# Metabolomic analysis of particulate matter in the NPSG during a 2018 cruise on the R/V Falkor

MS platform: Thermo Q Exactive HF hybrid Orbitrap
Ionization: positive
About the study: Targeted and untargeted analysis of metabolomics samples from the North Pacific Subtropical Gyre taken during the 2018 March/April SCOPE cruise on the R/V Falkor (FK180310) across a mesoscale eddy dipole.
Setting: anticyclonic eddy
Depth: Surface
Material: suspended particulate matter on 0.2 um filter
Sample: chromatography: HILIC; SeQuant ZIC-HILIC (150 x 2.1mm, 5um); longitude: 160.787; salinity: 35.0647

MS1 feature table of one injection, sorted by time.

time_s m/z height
105 462.272 1.1e5
105 177.128 1.1e5
105 387.200 6.6e4
105 422.239 5.0e4
105 141.055 4.8e4
106 228.131 5.6e4
106 155.107 3.6e5
106 331.190 1.0e5
106 217.191 7.3e4
106 67.055 4.8e4
107 418.245 1.6e5
107 194.154 1.0e5
108 99.092 1.3e5
109 371.228 1.8e5
109 193.144 9.9e4
110 266.173 3.0e5
110 289.249 1.8e5
110 374.218 1.2e5
110 349.183 9.4e4
110 180.175 7.6e4
110 207.138 6.9e4
110 223.096 6.4e4
110 256.191 6.0e4
110 275.149 5.7e4
110 273.170 5.4e4
110 294.155 4.4e4
111 337.206 6.7e4
111 119.069 6.6e4
112 187.144 3.2e5
112 193.123 2.2e5
112 169.134 1.8e5
112 152.107 1.7e5
112 124.112 1.6e5
112 332.170 6.2e4
112 191.030 6.0e4
112 159.117 5.8e4
112 153.102 5.3e4
113 167.107 3.1e5
113 305.157 2.0e5
113 336.238 6.3e4
113 118.123 5.1e4
113 163.133 4.6e4
114 185.117 1.7e5
114 153.127 8.0e4
115 174.149 1.7e5
115 156.138 9.1e4
116 192.160 1.3e5
116 143.107 8.4e4
116 453.344 7.2e4
116 140.107 5.8e4
117 212.165 2.8e5
117 230.175 2.1e5
117 385.111 9.5e4
117 252.158 8.4e4
117 149.133 8.2e4
118 261.131 3.4e5
118 286.165 8.1e4
118 358.222 5.7e4
118 188.958 8.4e4
118 358.260 7.7e4
118 265.143 6.4e4
119 158.118 1.3e5
119 182.154 8.4e4
119 173.117 6.8e4
120 160.133 3.0e5
120 228.160 1.7e5
120 142.123 1.5e5
120 490.285 9.1e4
120 85.065 8.9e4
120 323.147 6.8e4
120 344.207 6.5e4
120 357.152 6.3e4
120 96.089 6.1e4
120 376.197 5.5e4
121 226.144 3.6e5
121 117.103 3.5e5
121 117.091 2.6e5
121 231.123 9.3e4
121 192.102 8.7e4
121 177.091 8.1e4
121 224.128 8.1e4
121 210.149 7.7e4
121 127.112 7.6e4
121 313.126 7.5e4
121 275.149 5.8e4
121 339.142 5.4e4
122 446.260 2.2e5
122 133.086 2.2e5
122 246.170 2.1e5
122 93.070 1.9e5
122 218.139 1.9e5
122 177.112 1.6e5
122 230.139 1.4e5
122 232.154 1.3e5
122 169.050 1.2e5
122 240.181 1.2e5
122 301.126 1.1e5
122 143.070 7.6e4
122 272.149 7.6e4
122 122.105 7.1e4
122 281.137 7.0e4
122 239.089 7.0e4
122 256.155 6.8e4
122 207.102 6.6e4
122 362.254 6.5e4
122 221.117 6.5e4
122 450.270 6.4e4
122 259.154 6.4e4
122 268.154 6.1e4
122 355.174 5.6e4
122 359.168 5.3e4
122 434.275 5.3e4
122 288.144 5.2e4
122 387.200 5.2e4
123 165.091 3.3e5
123 286.128 3.1e5
123 402.234 3.0e5
123 216.160 2.6e5
123 199.097 2.1e5
123 201.112 2.1e5
123 308.170 2.0e5
123 210.160 1.9e5
123 181.086 1.6e5
123 283.115 1.6e5
123 244.155 1.5e5
123 214.144 1.5e5
123 187.097 1.4e5
123 81.071 1.2e5
123 151.075 1.2e5
123 241.107 1.1e5
123 229.107 9.4e4
123 225.123 9.1e4
123 258.170 9.1e4
123 246.134 8.9e4
123 83.050 8.4e4
123 315.142 7.8e4
123 259.118 6.3e4
123 126.092 6.1e4
123 240.123 6.1e4
123 222.149 5.3e4
124 285.131 3.2e5
124 119.086 2.7e5
124 358.208 2.7e5
124 280.176 1.9e5
124 260.149 1.6e5
124 264.144 1.5e5
124 198.053 1.5e5
124 151.087 1.4e5
124 234.077 1.4e5
124 154.086 1.3e5
124 121.065 1.1e5
124 228.123 1.1e5
124 226.108 1.0e5
124 227.090 9.6e4
124 242.139 9.4e4
124 121.973 8.2e4
124 216.123 8.1e4
124 128.107 6.4e4
124 203.092 5.5e4
124 144.102 4.8e4
125 127.076 2.6e5
125 155.070 2.1e5
125 212.128 2.0e5
125 185.081 1.8e5
125 171.065 1.7e5
125 247.167 1.0e5
125 184.133 9.1e4
125 137.984 8.5e4
125 178.086 8.0e4
125 202.144 7.8e4
125 202.108 7.6e4
125 232.118 6.7e4
125 183.113 6.4e4
125 220.118 5.9e4
125 214.107 5.8e4
125 141.054 4.9e4
127 93.041 5.4e4
127 218.103 5.1e4
127 83.086 5.1e4
128 122.970 8.9e4
128 156.138 5.7e4
128 180.045 4.3e4
129 410.239 4.8e4
130 105.044 4.9e4
131 198.113 6.2e4
131 211.095 6.1e4
132 152.082 5.0e4
132 244.118 5.0e4
132 422.238 4.9e4
133 127.112 4.9e4
133 153.102 4.8e4
133 83.015 4.1e4
134 147.080 1.1e5
134 285.030 4.6e4
134 399.200 4.4e4
134 103.087 4.1e4
135 223.094 3.1e5
135 166.046 2.5e5
135 284.149 1.8e5
135 314.182 1.2e5
135 225.207 8.7e4
135 184.097 6.1e4
135 188.958 5.9e4
135 115.095 5.7e4
135 257.101 5.1e4
135 157.170 4.8e4
135 397.912 4.7e4
136 96.958 7.8e4
136 172.116 5.8e4
136 84.012 5.8e4
136 190.957 5.2e4
136 169.069 5.2e4
136 239.068 5.1e4
138 102.128 5.1e4
138 71.050 4.8e4
139 196.154 6.9e4
140 398.873 7.0e4
140 106.066 6.7e4
141 169.126 1.1e5
141 183.121 9.5e4
141 398.994 4.9e4
142 116.119 8.9e4
142 207.138 5.4e4
142 127.112 4.7e4
142 336.326 4.6e4
142 448.254 4.3e4
143 89.072 1.3e5
143 164.107 7.3e4
144 260.113 3.3e5
144 135.097 6.1e4
144 243.159 5.7e4
144 118.123 5.6e4
144 119.069 5.2e4
144 295.190 4.8e4
144 339.142 4.5e4
145 79.022 1.0e5
145 273.170 4.9e4
145 281.174 4.4e4
145 331.176 4.2e4
146 235.119 5.5e4
146 143.070 5.3e4
146 147.984 4.8e4
146 147.092 4.4e4
147 86.061 1.3e5
147 313.126 5.5e4
147 101.071 5.3e4
147 137.107 5.2e4
147 126.092 4.6e4
147 288.217 4.4e4
147 278.212 4.4e4
148 221.117 5.5e4
148 336.238 4.5e4
149 112.051 5.6e4
149 388.233 5.2e4
149 358.222 5.0e4
149 222.149 4.8e4
150 278.196 6.4e4
150 142.086 5.5e4
150 157.170 5.3e4
151 355.174 5.0e4
151 402.883 4.9e4
151 374.254 4.5e4
151 84.056 4.0e4
152 97.077 3.3e5
153 87.056 5.0e4
153 240.123 5.0e4
153 137.107 4.5e4
154 167.093 5.3e4
154 161.133 4.7e4
154 97.040 2.5e5
154 168.096 1.4e5
154 105.043 6.0e4
154 228.131 5.6e4
154 258.170 5.4e4
154 339.179 5.1e4
154 251.985 4.7e4
156 96.045 7.6e4
156 299.185 5.1e4
156 385.221 4.6e4
157 159.117 4.4e4
157 287.089 4.3e4
157 381.231 4.2e4
157 398.994 4.1e4
158 143.107 4.9e4
159 281.174 5.2e4
159 448.254 5.0e4
159 446.847 4.1e4
160 125.096 3.2e5
160 173.117 5.6e4
160 434.275 5.3e4
161 175.039 1.9e5
161 387.200 6.6e4
161 184.097 5.2e4
161 232.118 5.2e4
161 274.936 4.8e4
161 140.079 4.6e4
161 221.154 4.2e4
161 237.911 4.2e4
162 243.159 4.8e4
162 336.326 4.7e4
163 148.097 9.9e4
163 131.075 9.1e4
163 226.107 6.5e4
163 172.116 5.2e4
163 250.892 5.2e4
163 336.238 4.8e4
165 368.228 5.2e4
165 289.165 4.8e4
166 374.254 4.8e4
166 143.107 4.2e4
167 432.259 5.5e4
167 247.166 5.4e4
168 221.154 4.8e4
168 244.118 4.3e4
169 101.071 4.6e4
170 383.205 5.6e4
170 251.985 5.1e4
170 322.222 5.1e4
170 310.310 4.3e4
170 230.175 4.2e4
171 142.123 3.4e5
171 124.112 2.3e5
171 210.110 2.2e5
171 253.128 7.8e4
171 173.081 6.1e4
171 319.195 5.6e4
171 357.153 5.5e4
171 243.207 4.6e4
172 233.186 1.3e5
172 136.062 4.9e4
175 97.102 4.8e4
176 252.109 1.5e5
176 87.056 6.2e4
176 161.132 4.4e4
177 137.133 5.1e4
177 137.107 4.8e4
177 84.012 4.5e4
178 147.984 6.7e4
178 402.249 5.8e4
178 270.155 5.8e4
178 317.160 5.3e4
178 240.123 4.7e4
178 402.883 4.6e4
178 248.186 4.3e4
179 128.107 4.6e4
180 233.915 3.6e5
180 126.092 4.9e4
180 103.956 8.9e4
180 366.249 6.9e4
180 231.116 6.3e4
180 285.030 6.2e4
180 218.102 5.0e4
180 112.051 4.9e4
182 187.144 5.7e4
182 83.086 5.4e4
183 235.913 3.2e5
183 237.911 7.4e4
183 464.845 6.5e4
183 404.228 5.9e4
183 411.989 5.6e4
183 221.117 5.4e4
184 149.133 6.3e4
184 101.071 5.0e4
184 240.123 4.8e4
185 93.045 3.0e5
185 96.958 5.3e4
185 398.994 5.0e4
186 357.099 1.1e5
186 149.060 5.6e4
186 271.137 5.3e4
186 232.118 5.2e4
187 331.175 6.2e4
187 159.117 5.9e4
187 244.191 5.6e4
187 140.107 5.2e4
187 119.069 5.2e4
187 205.122 4.5e4
188 118.123 5.7e4
190 140.054 1.0e5
190 336.326 5.9e4
191 125.079 6.8e4
191 289.165 6.0e4
191 273.170 6.0e4
191 139.086 5.7e4
191 161.132 5.4e4
191 381.231 5.2e4
191 188.092 4.4e4
192 113.071 1.0e5
192 98.061 8.7e4
192 344.207 7.1e4
192 398.873 6.7e4
192 318.155 5.9e4
192 268.155 5.3e4
192 322.223 4.4e4
193 388.233 6.5e4
193 222.149 5.4e4
193 248.186 4.6e4
194 172.091 1.1e5
194 154.080 8.3e4
195 126.092 4.5e4
